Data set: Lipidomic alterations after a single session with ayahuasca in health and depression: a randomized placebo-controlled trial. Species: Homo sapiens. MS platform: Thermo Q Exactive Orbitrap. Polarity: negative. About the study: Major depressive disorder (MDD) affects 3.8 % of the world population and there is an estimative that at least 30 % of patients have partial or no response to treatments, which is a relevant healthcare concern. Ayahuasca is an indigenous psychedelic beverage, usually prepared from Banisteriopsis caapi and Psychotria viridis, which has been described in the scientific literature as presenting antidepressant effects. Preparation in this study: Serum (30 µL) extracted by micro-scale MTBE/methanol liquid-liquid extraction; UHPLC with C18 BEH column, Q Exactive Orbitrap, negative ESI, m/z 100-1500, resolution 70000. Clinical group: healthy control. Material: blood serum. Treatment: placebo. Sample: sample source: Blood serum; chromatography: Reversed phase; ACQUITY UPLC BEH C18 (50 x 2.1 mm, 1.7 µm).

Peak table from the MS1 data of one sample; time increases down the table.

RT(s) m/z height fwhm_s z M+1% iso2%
496 440.2503 1.1e5 7 - - -
496 245.1030 1.0e5 4 - - -
496 215.1653 1.0e5 8 - - -
496 257.1763 9.8e4 6 - - -
497 465.5722 3.8e5 18 - - -
497 434.9330 2.0e5 12 - - -
497 816.5758 1.9e5 31 - - -
497 485.2134 1.8e5 16 - - -
497 438.2777 1.8e5 30 - - -
497 393.2671 1.6e5 9 - - -
497 171.0663 1.3e5 15 - - -
497 466.0349 8.8e4 6 - - -
498 141.0117 2.9e5 20 - - -
498 216.9926 2.7e5 7 - - -
498 317.1603 1.7e5 22 - - -
498 255.1240 1.2e5 6 - - -
498 178.0955 9.8e4 6 - - -
498 234.9757 1.3e5 21 - - -
498 341.1961 1.3e5 12 - - -
498 139.0230 1.1e5 12 - - -
498 271.1915 1.0e5 4 - - -
498 188.0356 9.2e4 5 - - -
499 387.2030 1.7e5 18 - - -
499 437.0253 1.6e5 13 - - -
499 789.6126 1.5e5 7 - - -
499 301.0775 1.2e5 9 - - -
499 543.3204 1.2e5 9 - - -
499 337.2047 1.1e5 4 - - -
500 403.1970 1.5e5 9 - - -
500 412.8957 1.5e5 23 - - -
500 415.3072 1.3e5 7 - - -
500 158.9889 1.3e5 6 - - -
500 475.2534 1.1e5 14 - - -
500 361.1866 1.3e5 8 - - -
500 125.0971 1.3e5 8 - - -
501 381.3376 3.0e5 25 - - -
501 211.1339 2.2e5 12 - - -
501 282.2522 1.9e5 60 - - -
501 415.2328 1.8e5 21 - - -
501 499.2698 1.7e5 9 - - -
501 466.2649 1.7e5 6 - - -
501 551.3430 1.4e5 8 - - -
501 319.0338 1.4e5 5 - - -
501 259.1188 1.3e5 4 - - -
501 156.9809 1.3e5 19 - - -
501 118.0412 9.2e4 5 - - -
502 141.0232 3.1e5 9 - - -
502 267.2330 2.1e5 22 - - -
502 845.6749 2.1e5 10 - - -
502 243.1601 2.0e5 28 - - -
502 463.2927 1.9e5 16 - - -
502 401.2186 1.6e5 17 - - -
502 298.2469 1.4e5 12 - - -
502 231.0874 1.4e5 7 - - -
502 227.1290 1.3e5 17 - - -
502 284.0299 1.3e5 15 - - -
502 453.3943 1.2e5 7 - - -
502 363.0427 1.1e5 6 - - -
502 485.2132 1.1e5 3 - - -
502 278.0007 1.0e5 4 - - -
503 242.1761 2.5e5 12 - - -
503 270.2522 2.0e5 32 - - -
503 271.2279 1.8e5 10 - - -
503 883.5337 1.8e5 7 - - -
503 225.1132 1.3e5 18 - - -
503 301.1293 1.2e5 8 - - -
503 393.1705 1.1e5 7 - - -
503 346.8783 1.1e5 9 - - -
503 465.4303 3.9e5 28 - - -
503 465.0474 3.1e5 5 - - -
503 329.1603 1.8e5 15 - - -
503 446.2607 1.7e5 12 - - -
503 163.0401 1.7e5 5 - - -
503 203.0293 1.5e5 23 - - -
503 383.3167 1.3e5 9 - - -
503 429.2117 1.2e5 7 - - -
503 125.0431 1.1e5 11 - - -
503 345.2281 9.8e4 9 - - -
504 373.1863 2.4e5 20 - - -
504 248.0798 1.8e5 9 - - -
504 280.2363 1.7e5 36 - - -
504 112.9823 1.2e5 8 - - -
504 127.0400 1.1e5 14 - - -
504 343.2121 9.3e4 6 - - -
505 227.1652 1.9e5 18 - - -
505 341.2337 1.0e5 3 - - -
505 186.1134 9.7e4 8 - - -
505 137.0275 3.9e5 35 - - -
505 141.0110 3.0e5 8 - - -
505 268.9016 1.7e5 4 - - -
505 487.2094 1.6e5 10 - - -
505 478.3260 1.5e5 14 - - -
505 157.0506 1.3e5 14 - - -
505 415.1977 1.1e5 7 - - -
506 379.2521 2.5e5 61 - - -
506 588.3069 1.7e5 15 - - -
506 197.9631 1.2e5 11 - - -
507 859.5335 2.6e5 4 - - -
507 561.3252 2.2e5 7 - - -
507 411.3483 2.1e5 50 - - -
507 144.1110 2.1e5 14 - - -
507 127.9965 1.5e5 6 - - -
507 358.9456 1.2e5 15 - - -
507 289.1292 1.2e5 8 - - -
507 691.3390 1.2e5 9 - - -
508 466.3372 3.5e5 12 - - -
508 228.0454 2.4e5 18 - - -
508 139.0070 2.2e5 15 - - -
508 369.3012 2.1e5 45 - - -
508 217.1080 1.9e5 66 - - -
508 563.2340 1.8e5 3 - - -
508 621.2616 1.6e5 9 - - -
508 271.1188 1.5e5 6 - - -
508 317.1967 1.2e5 6 - - -
508 397.3317 1.2e5 4 - - -
508 465.5812 3.7e5 6 - - -
508 621.2078 2.0e5 19 - - -
508 408.2867 1.7e5 6 - - -
508 336.9642 1.7e5 49 - - -
508 259.1186 1.3e5 10 - - -
509 336.9099 2.1e5 57 - - -
509 274.9619 1.7e5 11 - - -
509 413.2210 1.6e5 18 - - -
509 304.9640 1.5e5 6 - - -
510 465.0409 4.5e5 6 1 34 -
510 463.2932 2.5e5 33 - - -
510 300.0809 2.0e5 25 - - -
510 446.2609 2.0e5 7 - - -
510 535.4717 1.9e5 17 - - -
510 778.5866 1.8e5 12 - - -
510 203.0296 1.7e5 14 - - -
510 441.0185 1.6e5 17 - - -
510 495.4420 1.6e5 3 - - -
510 279.0391 1.5e5 15 - - -
510 633.4933 1.3e5 4 - - -
511 393.1708 1.8e5 4 - - -
511 389.1813 1.7e5 4 - - -
511 301.0107 1.5e5 18 - - -
511 641.2611 1.5e5 8 - - -
511 203.9908 1.5e5 12 - - -
511 548.2968 1.4e5 14 - - -
511 241.1809 1.2e5 6 - - -
511 395.3533 1.2e5 12 - - -
511 162.0196 1.1e5 3 - - -
511 460.3304 3.0e5 30 - - -
511 776.6150 2.1e5 7 - - -
512 392.9051 1.9e5 12 - - -
512 694.2491 1.7e5 11 - - -
512 487.2096 1.5e5 7 - - -
513 118.9182 2.5e5 43 - - -
513 224.0232 1.7e5 13 - - -
513 157.0506 1.5e5 6 - - -
513 291.0077 1.4e5 10 - - -
513 671.2963 1.4e5 6 - - -
513 298.2468 1.4e5 6 - - -
513 661.5497 1.2e5 9 - - -
513 621.2987 2.0e5 14 - - -
513 217.0889 1.5e5 59 - - -
513 403.2331 1.3e5 12 - - -
513 510.3528 1.3e5 9 - - -
514 216.9191 1.4e5 5 - - -
514 431.2281 1.4e5 11 - - -
515 437.0252 1.8e5 7 - - -
516 466.2819 4.5e5 11 - - -
516 522.2386 2.7e5 38 - - -
516 731.4772 2.2e5 9 - - -
516 537.4874 2.2e5 29 - - -
516 496.3405 2.1e5 5 - - -
516 199.1340 1.5e5 22 - - -
516 476.9854 1.5e5 7 - - -
516 366.2701 1.3e5 6 - - -
516 315.1813 1.1e5 5 - - -
516 351.2206 2.2e5 9 - - -
516 141.0613 1.7e5 53 - - -
516 196.9944 1.6e5 15 - - -
516 215.1288 1.5e5 6 - - -
516 390.2948 1.4e5 9 - - -
516 285.2073 1.3e5 16 - - -
516 383.2806 1.2e5 12 - - -
516 467.2301 1.0e5 8 - - -
517 529.2693 2.2e5 4 - - -
517 331.1762 1.6e5 14 - - -
517 387.3293 1.5e5 7 - - -
517 234.1579 1.4e5 10 - - -
517 627.3422 1.3e5 5 - - -
517 681.5778 1.3e5 4 - - -
518 141.0110 3.2e5 7 - - -
518 359.2079 1.7e5 6 - - -
518 664.3214 1.6e5 9 - - -
519 547.2954 2.6e5 5 - - -
519 123.9020 2.1e5 43 - - -
519 685.5997 1.5e5 8 - - -
519 418.9137 2.0e5 6 - - -
519 318.9950 1.8e5 35 - - -
519 127.0400 1.4e5 12 - - -
519 256.9458 1.2e5 5 - - -
520 563.2748 3.5e5 41 - - -
520 465.5651 3.0e5 12 - - -
520 835.5350 2.5e5 7 - - -
520 431.3374 2.3e5 4 - - -
